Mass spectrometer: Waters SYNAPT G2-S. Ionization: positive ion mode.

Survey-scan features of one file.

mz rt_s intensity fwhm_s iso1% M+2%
666.1392 174 4.3e3 64 - -
824.5422 174 4.1e3 47 - -
693.1596 174 3.3e3 98 - -
612.3049 174 2.8e3 38 - -
726.0959 174 2.7e3 63 - -
652.1635 174 2.5e3 85 - -
790.5369 174 2.4e3 30 - -
802.4732 174 2.2e3 26 - -
731.5357 174 2.1e3 63 - -
241.2348 174 1.9e3 73 - -
478.2898 174 1.4e3 26 - -
208.0636 174 1.3e3 30 - -
169.1336 179 4.7e3 98 - -
372.3095 179 3.6e3 16 - -
197.1293 179 2.6e3 89 - -
668.1389 179 2.6e3 80 - -
514.3070 179 2.3e3 72 - -
137.1075 179 2.1e3 30 - -
767.0920 179 1.8e3 46 - -
742.0706 179 1.7e3 25 - -
319.1149 179 1.5e3 16 - -
118.0865 179 1.5e3 47 - -
538.1614 179 1.5e3 140 - -
289.0324 183 8.2e3 25 - -
125.0712 183 7.2e3 25 - -
273.0587 183 3.3e3 25 - -
751.2289 183 3.1e3 35 - -
636.2565 183 2.8e3 59 - -
159.0083 183 1.9e3 17 - -
181.1701 183 1.7e3 98 - -
109.0763 187 6.4e3 12 - -
481.2573 187 5.8e3 26 - -
143.0822 187 4.0e3 30 - -
139.0869 187 3.8e3 25 - -
229.1557 187 3.6e3 42 - -
151.0867 187 3.6e3 21 - -
456.2106 187 1.9e3 30 - -
123.0918 187 1.4e3 26 - -
346.3096 187 1.2e3 68 - -
169.0978 192 5.0e3 26 - -
